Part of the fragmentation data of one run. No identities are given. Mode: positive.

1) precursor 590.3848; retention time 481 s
m/z 590.383 100 / 554.371 31 / 554.872 23 / 555.375 9 / 175.139 6 / 587.382 6 / 117.093 5 / 131.075 5 / 331.203 4 / 533.016 4 / 505.341 3 / 389.246 3 / 588.401 3 / 103.079 3 / 343.167 3

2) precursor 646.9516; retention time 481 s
m/z 645.404 100 / 117.094 41 / 175.138 24 / 593.351 23 / 591.385 21 / 419.226 20 / 389.258 19 / 103.043 18 / 477.267 18 / 131.075 15 / 361.183 14 / 157.107 13 / 521.336 12 / 331.213 11 / 536.314 11 / 205.108 11 / 644.461 10 / 255.160 10

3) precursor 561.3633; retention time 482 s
m/z 561.364 100 / 559.382 58 / 525.355 38 / 525.853 30 / 526.354 13 / 525.309 9 / 175.137 8 / 447.298 8 / 389.253 7 / 331.215 7 / 505.295 6 / 117.096 6 / 558.344 5 / 539.314 5

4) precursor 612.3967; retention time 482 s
m/z 612.398 100 / 583.393 5 / 583.898 4 / 175.137 4 / 117.094 3 / 389.217 3 / 447.256 2 / 505.296 2 / 313.201 1 / 563.336 1 / 87.048 1 / 255.158 1 / 331.211 1 / 115.080 1 / 279.233 1 / 99.084 1 / 331.173 1 / 447.297 1 / 233.175 1 / 117.057 1 / 584.402 1 / 584.903 1 / 277.218 1 / 184.078 1 / 371.243 1 / 273.138 1 / 186.126 1 / 429.285 1 / 554.868 1 / 313.161 1

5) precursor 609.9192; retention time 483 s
m/z 583.396 100 / 583.899 84 / 175.136 66 / 117.095 51 / 117.058 50 / 447.257 48 / 505.306 44 / 389.218 42 / 607.060 30 / 186.131 29 / 548.033 27 / 447.294 25 / 233.181 24 / 331.171 24 / 584.396 23 / 389.253 23 / 606.720 22 / 81.035 21 / 313.196 20 / 576.387 20 / 291.221 20 / 279.238 18 / 547.702 17 / 331.206 17 / 371.247 16 / 115.079 16 / 608.393 16 / 606.411 15 / 157.125 15 / 563.338 15 / 255.155 14 / 131.074 13

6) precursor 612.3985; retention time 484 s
m/z 612.398 100 / 583.395 7 / 583.900 4 / 117.097 4 / 505.294 3 / 175.136 2 / 389.215 2 / 447.258 2 / 563.341 2 / 117.059 2 / 331.212 2 / 447.298 2 / 313.201 1 / 584.406 1 / 157.125 1 / 389.249 1 / 331.177 1 / 175.101 1 / 564.342 1 / 279.237 1 / 609.405 1 / 108.090 1 / 115.078 1 / 591.392 1 / 487.320 1 / 371.224 1 / 584.892 1 / 429.284 1 / 233.172 1 / 390.214 1

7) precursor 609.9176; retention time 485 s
m/z 117.094 100 / 606.413 100 / 583.391 98 / 175.138 92 / 583.892 86 / 389.223 84 / 447.255 74 / 563.340 62 / 606.915 61 / 117.058 54 / 505.302 48 / 87.049 45 / 607.056 45 / 313.200 44 / 607.427 43 / 233.178 40 / 331.173 39 / 607.383 39 / 157.127 35 / 115.080 35 / 186.124 33 / 390.220 27 / 371.235 25 / 576.391 23 / 606.725 22 / 429.281 21 / 448.287 20

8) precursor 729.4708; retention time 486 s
m/z 729.471 100 / 175.136 6 / 117.095 5 / 157.109 3 / 681.407 2 / 233.178 2 / 389.251 2 / 391.199 2 / 623.362 2 / 505.333 2 / 507.282 2 / 333.155 2 / 447.296 2 / 115.078 1 / 186.126 1 / 108.091 1 / 133.089 1 / 565.323 1 / 700.473 1 / 313.202 1 / 700.970 1 / 87.048 1 / 103.044 1 / 682.412 1 / 371.243 1 / 449.234 1 / 99.084 1 / 291.221 1 / 118.098 1 / 390.258 1 / 235.116 1 / 331.214 1 / 235.163 1 / 215.146 1

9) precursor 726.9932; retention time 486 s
m/z 723.485 100 / 175.137 75 / 117.095 72 / 233.179 40 / 103.043 38 / 186.128 34 / 313.200 32 / 681.398 31 / 115.080 29 / 333.155 28 / 391.195 25 / 157.107 25 / 449.240 24 / 99.085 23 / 447.298 23 / 565.324 22 / 108.088 22 / 157.126 22 / 723.985 21 / 158.079 21 / 722.983 20 / 724.494 19 / 623.358 18 / 131.075 17 / 682.404 16 / 215.156 16 / 700.482 16 / 291.217 15 / 87.050 15 / 389.252 14 / 487.326 13 / 270.322 13 / 624.365 13 / 371.243 12 / 244.173 12 / 724.436 12

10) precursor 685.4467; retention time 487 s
m/z 685.446 100 / 175.138 4 / 117.095 4 / 233.178 2 / 389.254 2 / 651.393 2 / 535.306 2 / 157.107 2 / 593.350 2 / 419.226 2 / 186.127 2 / 477.271 2 / 103.044 2 / 87.049 1 / 361.188 1 / 115.079 1 / 656.947 1 / 108.091 1 / 649.942 1 / 331.213 1 / 656.445 1 / 313.198 1 / 99.084 1 / 147.068 1 / 215.151 1 / 371.243 1 / 478.270 1 / 81.037 1 / 649.437 1 / 244.171 1 / 291.221 1 / 447.282 1 / 205.108 1

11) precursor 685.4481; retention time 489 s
m/z 685.445 100 / 117.095 5 / 175.138 3 / 593.353 3 / 651.393 2 / 361.190 2 / 389.257 2 / 535.312 2 / 419.221 1 / 233.179 1 / 477.268 1 / 103.044 1 / 131.074 1 / 331.210 1 / 186.130 1 / 157.127 1 / 313.205 1 / 303.144 1 / 99.084 1 / 656.451 1 / 656.943 1 / 478.270 1 / 657.451 1 / 115.079 1 / 652.396 1 / 108.090 1 / 536.321 1 / 362.189 1 / 81.036 1 / 649.418 1 / 447.295 1 / 87.049 1 / 649.939 1 / 157.108 1 / 205.112 1 / 147.068 1

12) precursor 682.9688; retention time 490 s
m/z 117.095 100 / 175.137 74 / 679.458 68 / 477.269 45 / 233.175 37 / 656.438 36 / 593.350 28 / 651.397 28 / 389.252 28 / 99.086 27 / 535.311 26 / 157.106 25 / 361.183 24 / 186.128 23 / 419.224 23 / 447.296 22 / 115.079 22 / 331.214 22 / 505.338 21 / 656.945 20 / 313.199 20 / 205.110 19 / 103.042 19 / 157.125 18 / 87.049 17 / 303.145 16 / 371.243 16 / 679.954 15 / 108.090 14 / 680.473 14 / 147.064 14 / 679.768 14 / 255.162 14 / 652.401 13 / 81.075 12

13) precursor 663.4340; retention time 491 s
m/z 663.433 100 / 117.095 4 / 175.136 3 / 433.244 2 / 103.044 2 / 157.126 2 / 634.431 2 / 607.375 2 / 389.250 2 / 186.129 2 / 313.202 2 / 491.283 2 / 549.327 1 / 99.086 1 / 447.296 1 / 233.178 1 / 375.201 1 / 371.243 1 / 505.337 1 / 661.458 1 / 317.161 1 / 634.938 1 / 161.085 1 / 429.285 1 / 255.162 1 / 115.080 1 / 635.434 1 / 331.211 1 / 157.104 1 / 448.301 1 / 608.367 1 / 563.387 1 / 81.034 1

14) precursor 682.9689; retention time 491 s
m/z 679.454 100 / 117.095 83 / 175.137 58 / 679.959 54 / 233.180 32 / 389.251 27 / 535.314 27 / 361.190 26 / 147.070 24 / 186.131 24 / 593.353 23 / 651.398 22 / 447.293 22 / 477.276 21 / 108.090 19 / 419.229 18 / 678.953 18 / 505.342 17 / 103.044 16 / 680.461 15 / 157.109 14 / 115.079 14 / 681.410 13 / 313.204 13 / 255.161 13 / 303.144 11 / 331.209 11 / 652.394 11 / 131.075 10 / 99.082 10 / 215.149 10 / 371.235 10 / 656.939 9

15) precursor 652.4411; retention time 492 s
m/z 117.094 100 / 649.420 95 / 433.247 75 / 648.906 70 / 103.045 62 / 115.080 52 / 607.374 51 / 491.288 48 / 313.205 45 / 649.932 43 / 175.138 39 / 596.054 37 / 650.425 37 / 233.179 37 / 99.085 34 / 549.333 33 / 619.403 33 / 157.124 31 / 375.205 28 / 650.395 28 / 505.344 24 / 179.104 24 / 596.395 21 / 650.744 20 / 161.088 20 / 176.138 20 / 612.906 19

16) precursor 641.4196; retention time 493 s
m/z 641.420 100 / 117.095 5 / 175.138 5 / 581.722 3 / 581.383 2 / 447.296 2 / 87.049 2 / 233.179 2 / 389.220 2 / 99.086 2 / 157.126 2 / 612.429 2 / 612.919 2 / 447.261 2 / 639.387 2 / 563.351 2 / 115.080 1 / 621.389 1 / 157.108 1 / 133.093 1 / 505.302 1 / 377.231 1 / 372.250 1 / 613.414 1 / 142.945 1 / 255.159 1 / 387.239 1 / 605.393 1 / 505.350 1

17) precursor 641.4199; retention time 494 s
m/z 641.420 100 / 612.420 5 / 117.095 5 / 175.136 3 / 389.214 3 / 233.181 3 / 447.293 2 / 447.255 2 / 563.340 2 / 621.386 2 / 117.060 2 / 612.915 2 / 81.037 2 / 331.212 2 / 157.124 2 / 99.085 1 / 331.180 1 / 581.390 1 / 613.417 1 / 175.101 1 / 131.074 1 / 133.090 1 / 87.049 1 / 505.299 1 / 313.202 1 / 157.110 1 / 255.157 1 / 605.922 1 / 429.286 1 / 606.407 1 / 581.726 1 / 115.077 1 / 639.376 1 / 371.237 1

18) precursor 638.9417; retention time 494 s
m/z 117.095 100 / 612.919 64 / 612.417 62 / 447.257 40 / 157.124 38 / 233.177 37 / 175.134 34 / 581.386 33 / 389.218 32 / 635.418 31 / 186.129 29 / 389.248 28 / 563.344 28 / 108.091 27 / 117.059 27 / 99.085 27 / 331.174 26 / 447.295 25 / 157.107 24 / 637.435 24 / 621.380 23 / 313.200 23 / 582.060 23 / 115.080 22 / 581.720 22 / 635.740 22 / 613.426 22 / 505.331 21 / 636.410 21 / 331.214 18 / 448.261 18 / 429.297 18 / 635.926 16 / 89.064 16 / 636.074 14

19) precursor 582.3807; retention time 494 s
m/z 582.381 100 / 389.253 17 / 331.214 12 / 117.096 12 / 447.297 12 / 313.201 9 / 133.091 8 / 505.341 8 / 175.138 8 / 580.373 7 / 255.157 7 / 580.034 6 / 563.381 6 / 579.364 5 / 99.087 5 / 371.240 5 / 390.248 5 / 481.261 5 / 505.297 4 / 429.288 4 / 513.316 4 / 233.182 4 / 571.354 4 / 579.694 4

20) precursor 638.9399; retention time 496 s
m/z 117.095 100 / 612.415 86 / 635.429 67 / 175.135 49 / 635.938 45 / 612.920 44 / 389.248 42 / 447.259 38 / 635.732 37 / 389.220 36 / 581.244 34 / 505.300 31 / 157.125 31 / 233.178 30 / 117.059 28 / 636.074 27 / 331.209 26 / 563.340 26 / 621.381 25 / 313.202 25 / 331.184 25 / 157.109 24 / 447.294 22 / 99.085 19 / 175.102 19 / 87.046 17 / 603.405 16 / 636.422 15 / 186.127 15 / 291.222 14 / 349.261 13 / 637.392 13 / 255.162 13 / 564.344 13 / 506.299 12

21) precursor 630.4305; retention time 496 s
m/z 117.095 100 / 505.303 93 / 389.218 88 / 175.134 76 / 563.342 74 / 133.088 69 / 447.253 66 / 627.919 57 / 175.103 54 / 157.124 53 / 117.058 53 / 627.390 52 / 621.395 48 / 628.411 47 / 115.080 43 / 626.886 38 / 157.111 37 / 233.175 36 / 627.460 34 / 622.391 34 / 332.182 32 / 628.063 31 / 108.088 29 / 87.048 28 / 233.141 27 / 404.236 27 / 433.276 27 / 591.392 27 / 371.209 26 / 101.099 25 / 623.405 25 / 99.083 25 / 186.110 25 / 539.301 24

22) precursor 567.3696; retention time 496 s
m/z 567.365 100 / 447.287 8 / 565.699 7 / 565.357 5 / 565.017 5 / 553.321 5 / 331.212 5 / 371.253 5 / 389.250 5 / 437.229 4 / 313.204 4 / 117.096 4 / 115.078 4 / 177.120 4 / 133.103 4 / 263.244 4 / 462.286 4 / 487.327 4 / 491.302 3 / 233.175 3 / 460.817 3 / 153.131 3 / 235.212 3 / 149.135 3

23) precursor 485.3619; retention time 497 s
m/z 485.362 100 / 483.379 19

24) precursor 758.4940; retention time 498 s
m/z 758.491 100 / 117.095 9 / 175.137 5 / 447.294 3 / 233.177 3 / 313.201 3 / 157.126 3 / 389.252 3 / 623.367 3 / 449.240 3 / 739.450 3 / 157.107 2 / 505.340 2 / 186.130 2 / 681.406 2 / 565.319 2 / 507.278 2 / 99.084 2 / 103.042 2 / 391.196 2 / 740.457 2 / 215.148 2 / 158.079 2 / 331.209 1 / 87.048 1 / 235.121 1 / 133.089 1 / 131.073 1 / 333.153 1 / 118.100 1 / 291.218 1 / 725.452 1 / 115.081 1 / 244.170 1 / 445.280 1 / 679.456 1

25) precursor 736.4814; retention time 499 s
m/z 736.479 100 / 117.095 6 / 175.137 5 / 389.252 3 / 186.127 3 / 447.295 2 / 695.417 2 / 233.179 2 / 405.216 2 / 313.205 2 / 463.256 2 / 637.376 2 / 579.339 2 / 505.333 2 / 331.213 2 / 87.048 2 / 103.042 1 / 115.079 1 / 347.172 1 / 215.150 1 / 371.244 1 / 521.291 1 / 255.159 1 / 563.384 1 / 157.126 1 / 99.084 1 / 133.089 1 / 157.106 1 / 429.284 1 / 177.122 1 / 638.379 1 / 291.217 1 / 406.223 1 / 81.036 1 / 696.428 1 / 108.088 1

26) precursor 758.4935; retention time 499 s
m/z 758.492 100 / 175.137 7 / 117.095 7 / 233.179 5 / 157.108 4 / 447.295 3 / 103.042 3 / 186.126 3 / 739.448 3 / 389.254 2 / 505.331 2 / 449.240 2 / 313.198 2 / 681.399 2 / 115.079 2 / 507.279 2 / 291.216 2 / 108.091 2 / 333.151 2 / 255.159 2 / 438.291 2 / 623.365 1 / 391.198 1 / 331.213 1 / 81.034 1 / 563.377 1 / 87.050 1 / 682.404 1 / 99.085 1 / 215.147 1 / 565.314 1 / 448.304 1 / 737.504 1 / 371.241 1 / 467.318 1 / 438.794 1

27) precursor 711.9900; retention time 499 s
m/z 175.137 100 / 117.095 99 / 709.435 68 / 651.393 55 / 233.177 54 / 477.266 49 / 186.128 46 / 389.253 46 / 708.463 46 / 99.086 44 / 419.229 43 / 157.106 41 / 447.294 40 / 157.127 38 / 103.045 38 / 710.443 37 / 115.079 33 / 593.356 32 / 361.183 28 / 87.047 27 / 331.210 25 / 708.968 23 / 652.396 23 / 205.108 22 / 536.314 22 / 685.966 22 / 313.197 21 / 685.464 21 / 505.341 21 / 291.218 20 / 371.241 19 / 535.310 19 / 678.948 16 / 176.139 16 / 108.088 16 / 159.139 16

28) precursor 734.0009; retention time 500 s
m/z 117.096 100 / 175.136 75 / 730.489 68 / 730.994 56 / 447.293 48 / 637.377 46 / 389.252 41 / 233.177 39 / 405.210 35 / 521.295 35 / 186.128 34 / 695.423 34 / 87.049 33 / 157.109 31 / 347.173 31 / 463.250 29 / 579.335 29 / 505.337 29 / 157.128 24 / 115.078 24 / 313.200 22 / 707.479 20 / 729.984 20 / 99.083 19 / 621.416 19 / 638.382 19 / 291.217 17 / 103.042 17 / 215.150 17 / 108.088 16 / 371.246 16 / 731.472 16 / 563.378 15 / 696.424 15 / 448.299 15 / 390.246 14

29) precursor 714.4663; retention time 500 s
m/z 714.465 100 / 117.095 7 / 175.136 3 / 709.432 2 / 447.296 2 / 389.253 2 / 331.211 2 / 535.311 2 / 651.390 2 / 313.201 2 / 477.271 2 / 103.044 2 / 419.226 2 / 115.080 2 / 186.129 2 / 233.178 2 / 361.185 2 / 157.126 2 / 371.241 1 / 593.351 1 / 685.970 1 / 147.068 1 / 215.149 1 / 99.083 1 / 157.107 1 / 685.459 1 / 505.336 1 / 306.281 1 / 205.111 1 / 487.328 1 / 563.375 1 / 81.035 1 / 177.119 1 / 172.094 1 / 536.306 1 / 87.048 1

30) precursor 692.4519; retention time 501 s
m/z 692.453 100 / 117.095 4 / 175.136 4 / 233.178 2 / 491.285 2 / 375.202 2 / 157.107 2 / 433.241 2 / 665.404 2 / 663.455 2 / 186.128 2 / 157.126 2 / 317.159 2 / 607.370 2 / 447.300 2 / 255.161 2 / 389.252 2 / 115.080 2 / 549.331 1 / 689.445 1 / 103.044 1 / 99.087 1 / 505.335 1 / 161.083 1 / 87.050 1 / 563.377 1 / 108.089 1 / 487.330 1 / 663.950 1 / 690.444 1 / 608.371 1 / 390.261 1 / 689.779 1 / 492.285 1

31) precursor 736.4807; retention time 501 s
m/z 736.477 100 / 117.095 5 / 175.136 4 / 447.291 3 / 233.178 3 / 389.252 3 / 405.211 3 / 99.084 3 / 186.129 3 / 157.109 2 / 347.169 2 / 695.424 2 / 505.336 2 / 707.477 2 / 133.091 2 / 103.044 2 / 637.375 2 / 115.078 2 / 255.161 2 / 521.295 2 / 579.328 1 / 81.036 1 / 176.137 1 / 563.380 1 / 165.088 1 / 371.246 1 / 331.209 1 / 313.203 1 / 89.063 1 / 108.090 1 / 696.423 1 / 463.254 1 / 291.218 1 / 487.323 1 / 679.456 1

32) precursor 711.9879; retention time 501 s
m/z 117.095 100 / 175.137 98 / 708.481 73 / 233.179 66 / 419.228 59 / 709.433 57 / 389.256 46 / 157.125 45 / 709.129 41 / 103.043 38 / 651.400 37 / 685.465 37 / 447.298 36 / 708.975 36 / 186.130 34 / 593.353 34 / 99.085 32 / 147.069 32 / 157.107 32 / 535.304 31 / 505.334 30 / 685.968 30 / 477.267 30 / 710.436 29 / 708.788 26 / 371.240 25 / 313.202 25 / 331.215 25 / 429.283 23 / 205.110 20 / 81.037 20 / 707.978 19 / 108.090 19 / 291.219 19 / 89.064 17 / 131.076 17

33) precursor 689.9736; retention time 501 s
m/z 175.136 100 / 117.095 86 / 233.179 59 / 665.415 48 / 686.456 44 / 186.128 43 / 433.240 42 / 549.324 41 / 331.210 37 / 103.044 37 / 157.108 36 / 663.449 36 / 157.126 33 / 99.085 32 / 375.198 31 / 491.283 30 / 447.297 30 / 313.203 29 / 389.255 28 / 607.372 27 / 87.049 21 / 505.329 20 / 663.947 20 / 666.413 18 / 679.461 17 / 215.166 16 / 686.951 16 / 492.292 15 / 434.244 15 / 277.172 15 / 115.080 14 / 133.090 13 / 255.162 13 / 563.369 13 / 448.298 12 / 161.084 12

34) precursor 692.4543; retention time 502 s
m/z 692.454 100 / 117.095 5 / 175.136 4 / 433.247 3 / 665.408 3 / 389.254 3 / 186.126 3 / 549.330 2 / 607.366 2 / 313.202 2 / 331.210 2 / 491.282 2 / 233.176 2 / 99.084 2 / 447.295 2 / 505.337 2 / 663.953 1 / 115.080 1 / 663.452 1 / 375.202 1 / 157.108 1 / 157.126 1 / 161.085 1 / 317.161 1 / 550.332 1 / 215.149 1 / 81.036 1 / 103.043 1 / 87.049 1 / 563.382 1 / 492.291 1 / 666.410 1 / 371.241 1 / 255.155 1 / 689.437 1 / 176.138 1

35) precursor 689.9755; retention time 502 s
m/z 117.095 100 / 175.137 79 / 233.180 59 / 157.125 50 / 686.466 41 / 447.295 40 / 665.408 40 / 103.042 34 / 186.131 34 / 389.254 32 / 607.368 31 / 331.214 29 / 549.330 28 / 375.203 27 / 255.159 26 / 157.108 25 / 87.047 24 / 433.249 23 / 663.960 23 / 505.341 22 / 491.284 22 / 666.418 21 / 115.077 21 / 630.081 20 / 429.286 19 / 291.222 19 / 317.157 18 / 663.448 18 / 299.154 18 / 179.100 18 / 686.966 18 / 133.092 17 / 630.416 17 / 492.293 15 / 371.244 14 / 131.075 14

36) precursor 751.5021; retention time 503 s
m/z 751.500 100 / 117.094 11 / 175.136 8 / 186.127 6 / 131.075 4 / 725.464 4 / 87.048 3 / 563.381 3 / 157.107 3 / 233.178 3 / 118.098 3 / 389.254 3 / 505.336 3 / 151.089 3 / 331.217 3 / 747.974 3 / 99.085 3 / 748.490 3 / 609.380 3 / 133.089 3 / 435.256 2 / 447.295 2 / 667.424 2 / 493.297 2 / 157.129 2 / 749.517 2 / 748.986 2 / 551.338 2 / 739.449 2 / 714.967 2 / 737.499 2 / 726.475 2 / 233.158 1 / 115.080 1 / 747.485 1 / 221.142 1

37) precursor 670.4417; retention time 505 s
m/z 670.440 100 / 117.095 6 / 175.137 5 / 233.178 4 / 447.263 4 / 641.934 3 / 505.307 3 / 563.346 2 / 99.084 2 / 641.436 2 / 87.047 2 / 621.389 2 / 506.305 2 / 117.061 2 / 389.259 2 / 389.227 2 / 371.243 1 / 429.292 1 / 133.090 1 / 186.129 1 / 634.429 1 / 313.204 1 / 108.091 1 / 186.115 1 / 331.184 1 / 642.446 1 / 157.109 1 / 115.079 1 / 331.214 1 / 429.266 1 / 667.421 1 / 667.756 1

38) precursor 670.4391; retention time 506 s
m/z 670.440 100 / 117.095 5 / 175.135 3 / 447.259 3 / 641.938 3 / 505.300 3 / 389.253 3 / 117.059 3 / 641.434 2 / 447.297 2 / 563.342 2 / 233.178 2 / 157.125 2 / 371.243 2 / 313.201 2 / 621.387 2 / 389.222 1 / 186.126 1 / 255.159 1 / 642.444 1 / 157.109 1 / 215.153 1 / 99.084 1 / 448.297 1 / 622.382 1 / 331.214 1 / 668.076 1 / 610.075 1 / 137.112 1 / 390.255 1 / 87.049 1 / 331.178 1 / 115.081 1 / 175.099 1 / 487.327 1 / 108.091 1

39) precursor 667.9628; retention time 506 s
m/z 665.101 100 / 665.435 78 / 664.765 77 / 117.095 35 / 641.435 34 / 175.136 32 / 389.255 30 / 641.932 27 / 665.769 24 / 505.304 23 / 117.059 22 / 447.288 22 / 157.110 22 / 666.100 20 / 621.376 20 / 447.257 20 / 664.452 18 / 389.218 18 / 175.099 17 / 331.209 15 / 233.180 13 / 313.200 11 / 99.083 11 / 563.344 11 / 664.953 10 / 331.174 10 / 371.206 10 / 255.159 10 / 87.049 9 / 186.126 9 / 429.283 9 / 115.079 9 / 665.007 8

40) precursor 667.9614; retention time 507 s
m/z 665.102 100 / 664.765 94 / 665.434 90 / 117.095 50 / 175.137 46 / 641.436 33 / 389.249 32 / 117.059 31 / 664.453 30 / 665.771 30 / 233.178 27 / 505.295 27 / 563.341 26 / 157.126 25 / 389.217 22 / 447.259 22 / 641.938 18 / 331.175 17 / 621.379 17 / 666.434 15 / 664.956 15 / 99.085 13 / 115.079 13 / 186.128 12 / 666.102 11 / 371.241 10 / 429.283 10 / 622.382 9 / 87.048 9 / 176.142 9 / 487.330 8 / 313.202 8 / 563.385 8 / 291.219 8 / 331.211 8 / 448.257 8

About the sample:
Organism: Mus musculus
Instrument: impact
Run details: health: Chagas disease (infected); extract: 50% methanol; method: LC-MS C18 positive ESI, maXis Impact; infection phase: post; time: day 35 post-infection; treatment: Trypanosoma cruzi infection (CL+Luc); material: feces; latitude and longitude as deposited: 32.84 N, 117.26 W
